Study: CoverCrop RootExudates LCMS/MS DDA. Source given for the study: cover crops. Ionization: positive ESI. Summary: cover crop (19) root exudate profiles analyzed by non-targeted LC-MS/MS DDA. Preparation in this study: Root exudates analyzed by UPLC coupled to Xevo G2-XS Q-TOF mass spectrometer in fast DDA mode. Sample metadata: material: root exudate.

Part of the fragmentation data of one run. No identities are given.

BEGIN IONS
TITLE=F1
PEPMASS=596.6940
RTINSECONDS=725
125.142 27
133.086 36
133.095 39
151.115 27
247.151 39
247.194 26
311.278 32
338.237 31
367.186 73
373.768 100
399.366 33
413.193 36
485.334 24
517.173 25
530.242 27
548.892 28
554.419 53
554.887 47
579.555 33
588.360 36
593.439 67
END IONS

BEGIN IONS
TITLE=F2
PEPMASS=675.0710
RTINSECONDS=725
115.078 25
117.093 71
143.036 29
165.105 57
172.124 25
214.145 29
219.126 31
284.272 37
311.181 38
332.776 54
345.193 29
426.283 49
429.127 43
445.267 31
448.018 40
535.330 42
547.011 27
574.052 31
612.559 47
617.407 100
634.446 34
657.423 27
END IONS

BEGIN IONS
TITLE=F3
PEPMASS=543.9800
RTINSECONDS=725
95.086 21
95.093 38
117.089 14
117.095 14
177.111 24
247.049 12
265.173 12
367.199 15
388.338 13
393.219 15
403.267 12
409.282 12
438.317 12
463.185 100
463.252 26
477.301 17
499.423 15
503.286 13
503.319 14
524.319 13
530.926 12
END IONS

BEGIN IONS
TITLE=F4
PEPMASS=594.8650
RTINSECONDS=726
89.059 32
111.110 45
117.095 76
157.098 58
159.139 55
171.128 38
215.139 75
233.169 55
233.180 37
259.178 81
330.300 60
340.358 37
359.204 36
366.259 37
367.203 100
383.226 49
386.752 46
513.214 82
519.324 82
535.351 37
537.331 41
575.380 41
END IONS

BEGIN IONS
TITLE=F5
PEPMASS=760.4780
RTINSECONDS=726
715.453 1
760.486 100
END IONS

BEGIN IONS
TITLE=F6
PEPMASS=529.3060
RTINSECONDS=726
144.079 3
151.101 4
157.127 3
200.138 4
264.183 6
357.229 7
399.283 3
426.198 3
447.501 3
448.215 100
489.343 4
491.361 4
496.316 4
518.282 4
END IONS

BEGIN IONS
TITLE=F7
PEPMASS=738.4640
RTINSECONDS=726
500.325 1
561.938 1
697.334 1
738.473 100
END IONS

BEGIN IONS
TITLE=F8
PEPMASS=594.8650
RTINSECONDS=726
85.106 71
117.088 69
224.209 57
260.203 50
263.173 53
297.270 54
305.231 60
317.197 50
333.268 53
335.296 59
338.252 78
350.203 62
448.221 100
473.305 62
477.423 57
505.350 66
549.289 74
554.324 59
574.610 53
576.366 54
END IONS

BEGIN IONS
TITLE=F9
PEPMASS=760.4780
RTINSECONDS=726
645.422 1
760.484 100
END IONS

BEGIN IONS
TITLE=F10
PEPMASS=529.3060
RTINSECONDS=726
57.069 4
117.093 4
122.946 3
143.108 5
207.199 3
259.193 4
300.247 5
338.822 5
366.316 4
386.327 9
389.224 4
398.136 7
441.411 5
448.209 100
448.235 7
449.208 3
456.924 7
466.738 4
484.321 4
493.341 3
END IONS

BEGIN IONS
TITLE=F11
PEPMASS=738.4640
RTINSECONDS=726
738.130 5
738.166 1
738.472 100
738.648 1
738.802 6
END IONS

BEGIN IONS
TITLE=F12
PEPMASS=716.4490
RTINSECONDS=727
117.094 82
221.138 82
597.394 100
END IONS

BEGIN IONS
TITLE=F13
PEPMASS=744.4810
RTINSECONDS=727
59.053 1
177.106 1
195.005 1
198.772 1
271.261 1
533.302 1
541.802 1
566.280 1
626.250 1
713.953 1
716.459 2
742.573 1
744.489 100
END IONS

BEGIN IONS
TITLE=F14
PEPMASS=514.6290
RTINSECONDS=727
59.048 30
89.066 35
136.080 31
140.112 24
149.021 27
206.164 43
237.053 44
261.150 28
274.029 23
313.249 26
323.119 34
348.160 27
357.280 23
399.198 52
403.269 31
411.244 26
416.255 43
432.247 54
448.216 100
451.082 24
470.201 23
474.565 23
END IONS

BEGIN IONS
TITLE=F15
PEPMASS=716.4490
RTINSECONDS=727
387.762 1
716.457 100
END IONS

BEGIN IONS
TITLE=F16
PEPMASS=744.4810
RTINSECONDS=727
195.006 1
208.145 1
219.131 1
249.162 1
423.913 1
629.304 1
716.456 1
716.973 1
737.342 1
744.489 100
END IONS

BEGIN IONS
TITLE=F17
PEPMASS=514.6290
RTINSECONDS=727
137.053 35
175.138 38
190.103 91
233.109 39
239.171 28
241.214 35
273.263 28
291.195 64
300.209 37
328.198 28
372.960 29
399.219 31
403.180 66
411.248 31
417.277 33
432.247 37
443.231 31
443.951 56
448.212 100
456.262 33
474.321 31
507.281 33
END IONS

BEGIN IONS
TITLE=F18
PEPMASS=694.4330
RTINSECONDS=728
694.445 100
694.764 1
END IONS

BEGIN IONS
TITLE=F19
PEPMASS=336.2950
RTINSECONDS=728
81.073 100
83.085 28
93.071 29
95.084 54
95.091 49
97.069 24
97.099 30
97.104 21
105.069 30
107.084 33
109.098 22
109.104 77
111.116 33
114.094 25
119.085 40
121.102 46
123.122 38
135.120 45
147.118 31
161.134 33
301.290 23
319.306 28
END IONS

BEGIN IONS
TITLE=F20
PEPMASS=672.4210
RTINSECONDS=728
671.434 1
671.945 2
672.432 100
END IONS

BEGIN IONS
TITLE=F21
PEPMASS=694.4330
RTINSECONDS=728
693.952 1
694.332 1
694.445 100
END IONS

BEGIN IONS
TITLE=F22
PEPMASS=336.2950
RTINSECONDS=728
67.056 23
81.070 77
83.085 33
91.056 26
93.071 27
95.085 100
97.066 15
97.100 35
105.072 23
107.087 32
109.101 66
111.115 22
119.084 20
121.100 30
123.117 29
133.103 35
135.120 30
147.118 39
149.132 19
161.139 15
301.291 29
319.301 24
END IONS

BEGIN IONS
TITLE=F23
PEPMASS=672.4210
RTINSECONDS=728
671.946 1
672.432 100
END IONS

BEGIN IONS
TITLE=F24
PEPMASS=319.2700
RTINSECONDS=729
67.054 17
67.060 11
79.054 8
79.058 9
81.069 80
82.074 6
93.070 17
95.086 100
95.093 19
96.088 7
105.067 12
107.080 7
107.090 11
109.098 22
109.104 38
119.089 7
123.117 11
133.105 6
135.117 16
137.136 13
149.134 7
279.091 7
END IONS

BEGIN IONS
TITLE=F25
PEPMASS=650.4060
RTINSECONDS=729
649.923 1
649.951 1
650.420 100
650.723 1
650.747 1
END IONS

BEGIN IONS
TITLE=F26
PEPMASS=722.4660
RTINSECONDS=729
101.076 27
133.088 47
177.109 38
177.124 29
230.143 33
415.166 25
694.450 100
694.946 33
END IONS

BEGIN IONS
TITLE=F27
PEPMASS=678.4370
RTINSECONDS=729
279.071 46
391.234 57
412.223 42
483.541 64
538.005 65
596.345 51
619.289 59
641.518 49
650.400 100
650.424 82
650.928 76
663.400 55
END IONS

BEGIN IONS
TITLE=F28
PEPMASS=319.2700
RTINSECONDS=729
67.052 11
67.057 13
79.053 13
79.059 7
81.071 100
91.055 6
93.070 13
95.086 84
97.107 7
105.073 12
107.082 5
107.090 13
109.102 59
110.105 10
121.103 6
123.121 20
133.100 11
135.119 16
137.132 15
151.147 4
203.179 7
279.091 11
END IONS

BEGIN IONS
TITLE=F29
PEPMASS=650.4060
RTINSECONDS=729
649.927 1
650.421 100
650.752 1
END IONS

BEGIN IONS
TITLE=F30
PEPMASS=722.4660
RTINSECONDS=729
101.094 1
117.091 1
215.145 1
249.159 1
560.096 1
596.362 1
621.320 1
694.426 1
722.476 100
END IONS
